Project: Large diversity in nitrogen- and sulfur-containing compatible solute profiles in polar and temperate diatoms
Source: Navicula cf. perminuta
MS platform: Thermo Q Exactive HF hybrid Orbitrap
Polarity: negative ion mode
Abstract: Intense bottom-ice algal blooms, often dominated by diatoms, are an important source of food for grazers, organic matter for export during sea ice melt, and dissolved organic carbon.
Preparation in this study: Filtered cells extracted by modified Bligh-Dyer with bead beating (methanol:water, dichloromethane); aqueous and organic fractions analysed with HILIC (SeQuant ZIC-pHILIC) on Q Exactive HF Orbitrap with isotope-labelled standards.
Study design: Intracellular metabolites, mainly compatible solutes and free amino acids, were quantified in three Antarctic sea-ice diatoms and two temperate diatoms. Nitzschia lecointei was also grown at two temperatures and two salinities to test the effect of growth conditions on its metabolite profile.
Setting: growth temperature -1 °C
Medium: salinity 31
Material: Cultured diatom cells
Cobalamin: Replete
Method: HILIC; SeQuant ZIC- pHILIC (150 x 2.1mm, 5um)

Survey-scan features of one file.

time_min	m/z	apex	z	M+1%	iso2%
5.23	163.062	3.0e5	-	-	-
5.23	136.051	3.0e5	-	-	-
5.23	134.035	2.9e5	-	-	-
5.23	171.067	2.9e5	-	-	-
5.23	147.067	2.9e5	-	-	-
5.23	150.066	2.6e5	-	-	-
5.23	157.051	2.5e5	-	-	-
5.23	148.051	2.3e5	-	-	-
5.23	159.067	2.1e5	-	-	-
5.23	68.013	1.7e5	-	-	-
5.25	87.008	1.1e5	-	-	-
5.26	111.019	1.0e5	-	-	-
5.26	117.018	9.6e4	-	-	-
5.28	114.935	5.2e5	-	-	-
5.28	117.928	1.7e5	-	-	-
5.29	60.979	2.2e5	-	-	-
5.29	154.946	8.2e4	-	-	-
5.29	96.984	7.7e4	-	-	-
5.31	309.113	2.9e5	-	-	-
5.31	63.999	1.6e5	-	-	-
5.31	227.442	1.2e5	-	-	-
5.31	239.140	1.2e5	-	-	-
5.32	323.173	1.8e5	-	-	-
5.32	73.028	1.2e5	-	-	-
5.35	283.637	1.2e5	-	-	-
5.37	61.115	4.6e5	-	-	-
5.37	60.947	3.3e5	-	-	-
5.38	206.163	9.6e4	-	-	-
5.41	61.010	1.5e5	-	-	-
5.41	137.940	1.1e5	-	-	-
5.46	114.935	4.8e5	-	-	-
5.48	148.952	1.1e5	-	-	-
5.48	167.057	8.7e4	-	-	-
5.49	130.040	2.2e5	-	-	-
5.49	118.040	2.2e5	-	-	-
5.49	172.121	1.0e5	-	-	-
5.51	114.935	5.6e5	-	-	-
5.51	121.028	1.5e5	-	-	-
5.52	61.027	2.5e5	-	-	-
5.52	124.051	1.3e5	-	-	-
5.54	61.017	3.1e5	-	-	-
5.54	171.067	2.0e5	-	-	-
5.54	101.023	1.3e5	-	-	-
5.54	115.039	1.2e5	-	-	-
5.55	109.040	6.9e5	-	-	-
5.55	68.013	2.9e5	-	-	-
5.55	136.051	2.6e5	-	-	-
5.55	134.035	2.2e5	-	-	-
5.55	110.035	2.0e5	-	-	-
5.55	133.051	1.9e5	-	-	-
5.55	114.019	1.3e5	-	-	-
5.58	61.004	2.6e5	-	-	-
5.58	61.036	2.0e5	-	-	-
5.58	60.974	1.3e5	-	-	-
5.63	169.098	1.1e5	-	-	-
5.66	80.011	1.5e5	-	-	-
5.66	88.003	1.1e5	-	-	-
5.69	61.002	5.7e5	-	-	-
5.69	101.060	1.4e5	-	-	-
5.69	88.039	1.1e5	-	-	-
5.71	91.039	1.6e5	-	-	-
5.71	206.163	1.1e5	-	-	-
5.72	61.010	1.8e5	-	-	-
5.74	114.935	5.7e5	-	-	-
5.74	142.050	1.9e5	-	-	-
5.74	116.071	1.6e5	-	-	-
5.77	61.004	2.8e5	-	-	-
5.77	71.013	1.2e5	-	-	-
5.77	173.082	1.1e5	-	-	-
5.78	145.051	4.7e5	-	-	-
5.78	171.067	3.0e5	-	-	-
5.78	130.040	2.7e5	-	-	-
5.78	133.051	2.4e5	-	-	-
5.78	131.035	1.9e5	-	-	-
5.78	186.078	1.8e5	-	-	-
5.78	96.056	1.5e5	-	-	-
5.78	323.173	1.4e5	-	-	-
5.78	164.035	1.3e5	-	-	-
5.80	118.050	4.0e5	-	-	-
5.81	114.935	4.6e5	-	-	-
5.81	81.045	2.3e5	-	-	-
5.83	277.145	1.0e5	-	-	-
5.83	213.013	9.8e4	-	-	-
5.84	227.201	1.7e5	-	-	-
5.84	283.637	8.2e4	-	-	-
5.86	114.935	5.6e5	-	-	-
5.87	132.056	7.3e5	-	-	-
5.87	120.056	5.1e5	-	-	-
5.87	92.024	4.7e5	-	-	-
5.87	105.045	4.7e5	-	-	-
5.87	118.040	4.0e5	-	-	-
5.87	121.051	3.8e5	-	-	-
5.87	99.019	3.3e5	-	-	-
5.87	65.997	2.5e5	-	-	-
5.87	214.081	2.4e5	-	-	-
5.87	124.051	2.3e5	-	-	-
5.87	150.066	2.3e5	-	-	-
5.87	148.051	2.1e5	-	-	-
5.89	150.016	2.1e5	-	-	-
5.89	63.999	1.7e5	-	-	-
5.90	60.869	6.2e5	-	-	-
5.90	61.115	6.2e5	-	-	-
5.90	111.019	1.9e5	-	-	-
5.90	87.008	1.4e5	-	-	-
5.90	115.039	1.3e5	-	-	-
5.90	88.003	1.3e5	-	-	-
5.90	77.968	8.8e4	-	-	-
5.93	61.016	6.1e5	-	-	-
5.93	60.947	3.4e5	-	-	-
5.93	87.044	2.1e5	-	-	-
5.93	124.990	2.0e5	-	-	-
5.93	101.023	1.2e5	-	-	-
5.93	115.003	9.3e4	-	-	-
5.95	116.933	2.7e5	-	-	-
5.95	227.448	1.2e5	-	-	-
5.95	96.008	1.2e5	-	-	-
5.95	73.028	1.1e5	-	-	-
5.96	60.973	1.4e5	-	-	-
5.96	88.039	1.4e5	-	-	-
5.98	239.140	1.6e5	-	-	-
6.01	165.019	2.0e5	-	-	-
6.01	112.998	9.0e4	-	-	-
6.02	120.056	7.3e5	-	-	-
6.02	145.051	6.4e5	-	-	-
6.02	105.045	5.9e5	-	-	-
6.02	129.038	5.2e5	-	-	-
6.02	133.051	4.3e5	-	-	-
6.02	121.051	4.2e5	-	-	-
6.02	92.024	3.2e5	-	-	-
6.02	163.062	2.9e5	-	-	-
6.02	150.066	2.7e5	-	-	-
6.02	136.051	2.7e5	-	-	-
6.04	114.935	4.9e5	-	-	-
6.04	60.869	4.5e5	-	-	-
6.04	214.081	1.9e5	-	-	-
6.07	224.763	1.5e5	-	-	-
6.07	96.984	8.9e4	-	-	-
6.08	137.940	1.5e5	-	-	-
6.10	322.989	1.2e5	-	-	-
6.10	114.019	1.2e5	-	-	-
6.10	307.677	1.1e5	-	-	-
6.11	114.935	4.5e5	-	-	-
6.11	60.869	4.3e5	-	-	-
6.11	137.043	2.9e5	-	-	-
6.11	61.027	2.8e5	-	-	-
6.11	214.081	2.2e5	-	-	-
6.11	283.630	7.2e4	-	-	-
6.16	239.988	2.1e5	-	-	-
6.16	152.985	1.7e5	-	-	-
6.17	91.029	6.6e5	-	-	-
6.17	82.040	6.5e5	-	-	-
6.17	92.024	3.2e5	-	-	-
6.17	136.051	2.6e5	-	-	-
6.17	110.035	1.5e5	-	-	-
6.17	95.024	1.1e5	-	-	-
6.17	99.019	1.1e5	-	-	-
6.19	60.869	4.3e5	-	-	-
6.19	222.765	2.2e5	-	-	-
6.19	177.066	1.4e5	-	-	-
6.19	283.637	8.5e4	-	-	-
6.20	196.028	1.4e5	-	-	-
6.22	213.073	2.4e5	-	-	-
6.22	91.021	1.4e5	-	-	-
6.22	284.733	1.3e5	-	-	-
6.22	290.007	1.1e5	-	-	-
6.23	146.071	1.1e5	-	-	-
6.25	241.986	2.2e5	-	-	-
6.25	227.446	1.7e5	-	-	-
6.25	71.013	1.2e5	-	-	-
6.25	150.016	1.1e5	-	-	-
6.26	132.056	6.1e5	-	-	-
6.26	60.869	4.4e5	-	-	-
6.26	121.051	3.4e5	-	-	-
6.26	171.067	2.6e5	-	-	-
6.26	118.040	2.2e5	-	-	-
6.26	159.067	2.0e5	-	-	-
6.26	60.974	1.7e5	-	-	-
6.26	277.145	9.6e4	-	-	-
6.29	61.005	2.6e5	-	-	-
6.31	61.036	2.5e5	-	-	-
6.31	176.849	1.3e5	-	-	-
6.31	73.028	1.1e5	-	-	-
6.34	114.935	5.3e5	-	-	-
6.34	61.006	1.5e5	-	-	-
6.35	61.002	5.5e5	-	-	-
6.35	154.086	1.7e5	-	-	-
6.35	339.904	1.7e5	-	-	-
6.38	311.169	1.9e5	-	-	-
6.40	61.115	5.2e5	-	-	-
6.40	60.869	5.0e5	-	-	-
6.40	92.024	4.6e5	-	-	-
6.40	167.851	1.0e5	-	-	-
6.41	307.677	1.3e5	-	-	-
6.43	180.826	6.2e5	-	-	-
6.43	61.017	4.6e5	-	-	-
6.47	205.159	6.0e5	-	-	-
6.47	171.011	4.2e5	-	-	-
6.47	224.763	2.0e5	-	-	-
6.47	61.010	1.3e5	-	-	-
6.47	61.009	1.3e5	-	-	-
